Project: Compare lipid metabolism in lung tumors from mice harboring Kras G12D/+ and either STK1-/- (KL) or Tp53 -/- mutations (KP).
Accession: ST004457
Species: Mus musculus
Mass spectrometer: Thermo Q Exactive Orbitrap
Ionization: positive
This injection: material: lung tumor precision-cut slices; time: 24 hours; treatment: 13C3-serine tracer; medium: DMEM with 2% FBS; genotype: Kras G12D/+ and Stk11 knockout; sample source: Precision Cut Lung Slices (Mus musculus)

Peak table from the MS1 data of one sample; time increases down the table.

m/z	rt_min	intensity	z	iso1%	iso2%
691.527	13.73	4.3e6	1	48	12
639.475	13.73	1.3e6	1	43	-
1295.123	13.73	7.5e5	-	-	-
707.501	13.73	7.1e5	-	-	-
831.695	13.73	6.5e5	-	-	-
1126.804	13.73	6.2e5	-	-	-
652.538	13.74	2.0e6	-	-	-
625.623	13.74	9.8e5	-	-	-
933.869	13.74	7.9e5	-	-	-
784.585	13.74	6.5e5	-	-	-
509.472	13.74	6.1e5	-	-	-
520.509	13.75	7.3e5	-	-	-
622.613	13.75	4.2e6	-	-	-
700.551	13.75	4.1e6	-	-	-
623.616	13.75	2.8e6	-	-	-
658.576	13.75	6.3e5	-	-	-
624.620	13.76	2.2e6	-	-	-
583.509	13.76	1.2e6	-	-	-
918.683	13.76	1.2e6	-	-	-
849.681	13.76	1.1e6	-	-	-
590.587	13.76	1.0e6	-	-	-
962.757	13.76	1.0e6	1	66	-
702.557	13.76	6.3e5	-	-	-
1008.895	13.76	6.1e5	-	-	-
821.723	13.77	7.3e5	-	-	-
1150.806	13.77	7.3e5	-	-	-
908.770	13.78	5.6e6	-	-	-
665.490	13.78	5.2e6	1	36	-
1052.789	13.78	2.6e6	1	81	25
660.558	13.78	2.1e6	1	41	-
608.598	13.78	1.4e6	1	49	-
673.516	13.78	1.0e6	-	-	-
654.597	13.78	8.4e5	-	-	-
732.590	13.78	8.1e5	-	-	-
808.739	13.78	7.3e5	-	-	-
1046.816	13.78	5.9e5	-	-	-
846.621	13.78	5.8e5	-	-	-
877.689	13.79	1.9e6	-	-	-
740.523	13.79	1.3e6	1	46	-
885.810	13.79	6.1e5	-	-	-
878.759	13.80	5.5e6	1	66	-
872.614	13.80	6.8e5	1	74	-
969.721	13.80	6.1e5	-	-	-
815.554	13.81	9.7e5	-	-	-
888.645	13.81	5.9e5	-	-	-
1028.789	13.82	3.0e6	1	63	23
876.684	13.82	2.9e6	-	-	-
747.700	13.82	1.6e6	1	59	-
932.866	13.82	1.3e6	-	-	-
976.795	13.82	9.4e5	1	69	-
759.740	13.82	9.2e5	1	59	-
531.462	13.82	6.6e5	-	-	-
772.666	13.82	6.1e5	-	-	-
826.633	13.82	6.1e6	1	52	17
744.689	13.82	3.1e6	1	67	37
599.503	13.82	2.3e6	1	41	-
751.713	13.82	1.9e6	1	73	-
950.799	13.82	1.5e6	-	-	-
755.727	13.82	1.1e6	1	64	72
976.765	13.82	8.8e5	1	59	-
754.723	13.82	8.4e5	-	-	-
830.604	13.82	7.7e5	-	-	-
1103.808	13.82	6.8e5	-	-	-
763.753	13.82	6.7e5	1	60	107
1033.744	13.82	5.8e5	-	-	-
616.603	13.83	4.8e6	1	44	15
914.662	13.83	1.2e6	1	59	-
884.806	13.83	1.0e6	-	-	-
878.691	13.83	6.3e5	-	-	-
954.750	13.83	5.9e5	-	-	-
767.767	13.83	5.8e5	-	-	-
674.571	13.84	1.0e6	-	-	-
635.617	13.85	3.0e6	1	29	-
753.720	13.85	1.5e6	-	-	-
658.613	13.85	1.1e6	-	-	-
757.555	13.85	7.5e5	-	-	-
743.686	13.86	5.7e6	-	-	-
772.274	13.86	3.5e6	1	52	40
967.715	13.86	2.0e6	-	-	-
749.706	13.86	1.8e6	1	57	-
712.587	13.86	1.8e6	1	43	-
683.501	13.86	1.7e6	1	49	-
851.710	13.86	1.0e6	1	83	-
849.763	13.86	1.0e6	-	-	-
875.656	13.86	7.9e5	-	-	-
988.808	13.86	7.1e5	1	78	-
838.559	13.86	6.4e5	-	-	-
672.629	13.87	6.1e6	1	53	16
654.618	13.87	3.7e6	1	54	14
630.619	13.87	3.6e6	1	54	-
676.551	13.87	3.4e6	1	47	17
740.676	13.87	2.9e6	1	61	37
900.648	13.87	1.2e6	1	56	-
880.766	13.87	1.1e6	-	-	-
694.610	13.87	1.0e6	1	60	-
585.524	13.88	7.1e6	1	37	9
631.557	13.88	3.2e6	-	-	-
726.566	13.88	1.6e6	1	69	-
641.491	13.88	1.3e6	1	49	-
933.848	13.88	1.1e6	-	-	-
1078.804	13.88	1.0e6	1	84	-
761.746	13.88	9.5e5	-	-	-
978.774	13.88	7.1e5	-	-	-
938.852	13.88	6.6e5	-	-	-
657.565	13.88	6.4e5	-	-	-
1001.757	13.88	6.4e5	1	90	-
612.543	13.88	1.7e6	1	29	-
774.637	13.88	1.1e6	1	49	-
600.556	13.89	2.5e6	1	38	-
968.719	13.89	1.7e6	-	-	-
675.532	13.89	1.2e6	1	46	-
1102.805	13.89	7.9e5	-	-	-
864.767	13.89	7.8e5	1	59	-
565.519	13.90	4.5e6	1	39	-
758.605	13.90	3.7e6	1	49	-
738.603	13.90	2.6e6	1	70	-
812.544	13.90	2.3e6	-	-	-
903.784	13.90	1.2e6	-	-	-
840.743	13.90	8.2e5	1	72	-
835.794	13.90	7.3e5	-	-	-
643.527	13.91	7.1e6	1	44	-
621.546	13.91	2.7e6	1	41	-
523.508	13.91	8.4e5	-	-	-
893.700	13.92	4.6e6	-	-	-
910.821	13.92	7.2e5	1	75	-
916.797	13.92	6.4e5	-	-	-
942.695	13.93	5.8e6	1	59	25
880.823	13.93	1.7e6	-	-	-
914.793	13.93	1.7e6	-	-	-
830.663	13.93	1.3e6	-	-	-
813.548	13.93	1.2e6	1	43	-
930.839	13.93	1.2e6	-	-	-
518.369	13.93	9.0e5	-	-	-
659.501	13.93	6.8e5	1	53	-
896.637	13.93	5.9e5	-	-	-
810.638	13.94	1.9e6	1	48	-
837.765	13.94	1.4e6	-	-	-
854.761	13.94	7.5e5	1	57	-
660.614	13.94	7.3e5	-	-	-
541.519	13.94	6.7e5	-	-	-
793.571	13.94	5.9e5	-	-	-
878.817	13.95	5.8e6	-	-	-
886.784	13.95	9.3e5	1	60	-
634.613	13.95	6.0e6	-	-	-
776.653	13.95	3.7e6	1	46	18
670.611	13.95	3.3e6	1	59	46
902.780	13.95	1.8e6	-	-	-
853.687	13.95	1.7e6	1	39	29
800.654	13.95	1.7e6	1	55	-
915.795	13.95	1.3e6	-	-	-
839.553	13.95	8.8e5	-	-	-
876.647	13.96	2.7e6	1	58	24
523.472	13.96	1.6e6	-	-	-
728.634	13.96	1.6e6	-	-	-
714.603	13.97	4.5e6	1	46	15
879.820	13.97	3.7e6	-	-	-
928.775	13.97	1.3e6	1	72	-
894.737	13.97	8.1e5	-	-	-
928.833	13.98	2.8e6	1	78	-
684.650	13.98	1.3e6	1	37	-
874.653	13.98	1.3e6	-	-	-
891.860	13.98	8.0e5	1	84	108
983.882	13.98	8.0e5	-	-	-
785.626	13.98	6.5e5	-	-	-
708.545	13.98	6.2e5	-	-	-
831.667	13.98	5.9e5	-	-	-
852.684	13.99	3.1e6	-	-	-
693.543	13.99	1.8e6	1	41	-
632.561	13.99	1.3e6	-	-	-
855.744	13.99	1.2e6	1	65	-
692.655	13.99	7.6e5	-	-	-
671.561	14.00	3.5e6	1	49	-
817.670	14.00	7.7e5	-	-	-
970.786	14.01	4.6e6	-	-	-
632.634	14.01	3.1e6	1	47	22
883.833	14.01	3.0e6	-	-	-
931.843	14.01	2.5e6	1	57	-
702.567	14.01	2.5e6	-	-	-
615.580	14.01	1.0e6	-	-	-
729.638	14.01	9.9e5	-	-	-
895.874	14.01	8.5e5	1	59	-
909.809	14.01	7.5e5	-	-	-
611.540	14.02	4.6e6	1	45	9
636.558	14.02	1.4e6	1	53	-
660.629	14.02	1.2e6	1	53	-
656.560	14.02	1.2e6	-	-	-
978.775	14.02	1.1e6	1	65	-
658.577	14.02	9.8e5	1	55	-
802.699	14.02	8.7e5	-	-	-
524.476	14.02	7.1e5	-	-	-
760.621	14.02	6.6e5	1	68	-
904.678	14.02	6.2e5	-	-	-
986.912	14.02	5.9e5	-	-	-
667.506	14.02	1.4e6	1	54	-
852.647	14.02	1.4e6	-	-	-
784.622	14.02	1.3e6	-	-	-
776.582	14.02	8.7e5	1	73	-
630.597	14.02	6.8e5	-	-	-
940.677	14.02	6.7e5	-	-	-
773.653	14.03	6.4e6	1	54	17
626.572	14.03	1.7e6	1	37	-
614.576	14.03	1.0e6	-	-	-
642.618	14.03	9.1e5	1	47	-
802.670	14.04	4.0e6	1	45	13
591.535	14.04	1.2e6	1	45	-
895.697	14.05	3.1e6	-	-	-
764.620	14.05	6.1e5	1	58	-
595.560	14.06	6.9e5	-	-	-
831.720	14.07	6.7e5	-	-	-
1235.039	14.07	6.6e5	-	-	-
1628.382	14.07	6.1e5	1	102	-
894.694	14.08	4.6e6	-	-	-
835.175	14.08	1.1e6	-	-	-
1549.263	14.08	7.9e5	1	123	55
853.655	14.09	3.6e6	1	52	25
678.566	14.09	1.5e6	1	45	-
1234.537	14.09	9.3e5	1	50	-
839.634	14.09	6.5e5	-	-	-
840.690	14.09	2.0e6	-	-	-
1652.375	14.09	1.6e6	1	75	66
829.716	14.09	1.3e6	1	80	-
896.701	14.09	1.2e6	-	-	-
1641.884	14.09	1.1e6	1	73	-
1245.530	14.09	1.0e6	2	88	-
622.577	14.09	8.6e5	1	55	-
826.667	14.09	7.7e5	-	-	-
838.182	14.09	7.5e5	-	-	-
1242.521	14.09	7.1e5	-	-	-
1642.386	14.10	6.9e5	2	114	-
839.688	14.13	6.7e6	-	-	-
1245.028	14.13	6.8e5	-	-	-
1004.790	14.14	1.7e6	-	-	-
1656.409	14.14	1.0e6	1	126	-
636.629	14.15	7.9e5	1	57	-
644.595	14.16	2.9e6	1	41	-
1005.793	14.16	1.2e6	-	-	-
632.561	14.16	1.1e6	-	-	-
801.695	14.16	9.5e5	-	-	-
586.593	14.16	8.5e5	1	41	-
752.583	14.16	7.7e5	-	-	-
1658.417	14.16	7.3e5	-	-	-
697.577	14.16	5.8e5	-	-	-
863.697	14.17	1.7e6	1	66	-
880.679	14.17	1.4e6	1	42	-
877.688	14.17	8.7e5	-	-	-
834.637	14.17	8.4e5	-	-	-
886.859	14.18	6.2e5	-	-	-
971.789	14.19	3.0e6	-	-	-
658.577	14.19	1.2e6	1	37	35
580.602	14.19	9.1e5	1	48	-
885.830	14.20	1.3e6	1	32	-
669.543	14.20	7.2e5	1	55	-
676.650	14.20	6.9e5	-	-	-
556.538	14.21	5.7e6	-	-	-
677.655	14.21	2.6e6	1	35	-
647.561	14.21	2.0e6	-	-	-
876.684	14.21	2.0e6	-	-	-
539.531	14.21	1.2e6	-	-	-
689.591	14.21	9.4e5	-	-	-
802.700	14.21	8.2e5	-	-	-
967.716	14.21	6.2e5	-	-	-
674.644	14.21	5.9e5	-	-	-
636.656	14.22	1.9e6	-	-	-
1292.218	14.22	7.7e5	1	92	-
1078.805	14.22	6.9e5	1	82	-
1270.236	14.22	6.5e5	1	125	86
614.614	14.23	6.1e5	-	-	-
622.578	14.23	2.9e6	1	46	-
908.806	14.23	1.4e6	-	-	-
1303.295	14.23	1.2e6	1	102	55
951.804	14.23	5.9e5	-	-	-
623.503	14.23	5.8e5	-	-	-
553.519	14.24	6.3e6	1	34	-
575.502	14.24	2.7e6	1	38	-
654.666	14.24	2.4e6	-	-	-
884.827	14.24	2.1e6	-	-	-
1325.278	14.24	1.0e6	1	95	43
887.863	14.24	6.5e5	-	-	-
1525.348	14.24	6.4e5	-	-	-
920.753	14.24	6.2e5	-	-	-
1318.233	14.25	7.0e6	1	96	58
818.664	14.25	4.1e6	1	66	18
686.585	14.25	3.3e6	1	48	-
707.677	14.25	2.8e6	1	54	17
1575.364	14.25	1.2e6	1	111	89
756.553	14.25	1.1e6	1	48	-
828.744	14.25	9.1e5	-	-	-
612.608	14.26	3.1e6	1	46	-
810.638	14.26	9.9e5	1	49	-
1553.383	14.26	8.8e5	1	104	66
828.684	14.27	1.6e6	1	75	24
785.756	14.27	7.6e5	-	-	-
1526.351	14.27	6.7e5	-	-	-
728.582	14.28	1.8e6	1	40	-
776.725	14.28	8.8e5	-	-	-
951.742	14.29	1.9e6	-	-	-
902.700	14.29	1.6e6	1	48	-
1267.150	14.29	1.3e6	-	-	-
652.659	14.29	8.9e5	-	-	-
674.629	14.29	8.9e5	-	-	-
679.585	14.29	7.3e5	-	-	-
814.714	14.30	7.1e6	-	-	-
982.880	14.30	1.3e6	-	-	-
836.696	14.30	1.1e6	1	41	59
653.663	14.30	7.6e5	-	-	-
783.750	14.30	7.5e5	1	60	-
962.902	14.30	6.6e5	-	-	-
802.633	14.31	4.7e6	1	55	27
766.692	14.31	3.4e6	1	56	37
960.896	14.31	2.2e6	-	-	-
672.578	14.31	1.7e6	-	-	-
952.745	14.31	1.6e6	-	-	-
777.729	14.31	1.6e6	-	-	-
740.619	14.31	1.3e6	1	49	-
781.743	14.31	1.0e6	-	-	-
953.800	14.31	6.1e5	-	-	-
597.546	14.32	3.7e6	1	40	8
943.716	14.32	2.8e6	-	-	-
1030.805	14.32	1.2e6	1	80	-
1268.153	14.32	9.5e5	1	53	-
964.808	14.32	9.2e5	-	-	-
789.769	14.32	5.9e5	-	-	-
769.702	14.33	6.3e6	1	58	-
852.684	14.33	3.5e6	1	49	21
773.715	14.33	1.3e6	1	59	106
889.783	14.33	7.6e5	1	71	-
887.780	14.33	6.3e5	-	-	-
759.387	14.34	1.2e6	-	-	-
779.736	14.34	1.1e6	1	59	-
1054.805	14.34	6.5e5	1	77	-
704.582	14.35	2.3e6	1	47	20
935.790	14.35	1.4e6	-	-	-
926.799	14.35	1.3e6	-	-	-
635.501	14.35	1.2e6	1	48	-
952.797	14.35	8.8e5	-	-	-
1174.056	14.35	8.5e5	1	70	35
787.762	14.35	5.9e5	-	-	-
828.648	14.36	5.4e6	1	59	22
848.735	14.36	1.0e6	-	-	-
846.686	14.36	2.5e6	1	19	29
606.619	14.37	2.5e6	1	47	-
593.491	14.37	1.4e6	1	45	-
758.384	14.38	2.1e6	-	-	-
1225.140	14.38	1.9e6	1	81	47
847.732	14.38	1.3e6	-	-	-
876.648	14.39	7.3e6	1	57	-
878.700	14.39	3.6e6	-	-	-
651.532	14.39	2.6e6	1	46	-
957.858	14.39	1.5e6	-	-	-
903.763	14.39	1.4e6	-	-	-
983.884	14.39	1.1e6	-	-	-
1132.045	14.39	8.6e5	1	90	-
826.713	14.39	8.5e5	-	-	-
936.794	14.39	6.0e5	-	-	-
632.570	14.40	4.2e6	1	25	-
849.738	14.40	1.3e6	1	61	93
866.662	14.40	1.3e6	1	46	-
889.726	14.40	1.0e6	1	77	-
880.707	14.40	6.6e5	-	-	-
630.555	14.42	3.7e6	-	-	-
601.518	14.42	1.9e6	-	-	-
879.704	14.43	2.1e6	-	-	-
902.760	14.43	1.9e6	-	-	-
961.899	14.43	1.5e6	-	-	-
822.674	14.43	1.0e6	1	57	-
1023.821	14.43	1.0e6	1	48	-
855.762	14.43	8.1e5	-	-	-
958.786	14.43	2.4e6	-	-	-
955.844	14.43	1.4e6	-	-	-
854.700	14.43	1.0e6	1	66	-
944.754	14.43	5.8e5	-	-	-
960.794	14.44	7.8e5	-	-	-
675.532	14.45	1.4e6	1	43	-
608.625	14.45	7.6e5	-	-	-
660.593	14.45	6.6e5	-	-	-
952.833	14.47	1.6e6	-	-	-
974.808	14.48	3.4e6	-	-	-
696.626	14.48	2.4e6	1	49	20
865.553	14.48	1.1e6	-	-	-
892.678	14.48	1.0e6	-	-	-
959.790	14.49	1.7e6	-	-	-
646.612	14.49	1.7e6	-	-	-
940.677	14.49	1.4e6	1	51	-
647.615	14.49	1.2e6	-	-	-
645.543	14.50	5.9e6	1	43	11
623.561	14.50	2.4e6	1	46	-
953.837	14.50	1.2e6	-	-	-
956.846	14.50	8.1e5	-	-	-
1022.818	14.50	1.4e6	-	-	-
673.577	14.51	3.1e6	1	42	14
871.741	14.51	1.9e6	-	-	-
695.559	14.51	1.8e6	1	52	-
846.293	14.51	1.5e6	-	-	-
874.630	14.51	1.4e6	1	65	-
847.293	14.51	1.3e6	1	62	36
975.811	14.52	1.1e6	-	-	-
661.517	14.52	7.1e5	-	-	-
603.533	14.54	3.4e6	1	41	-
977.757	14.54	1.3e6	1	67	25
944.711	14.55	3.8e6	1	65	26
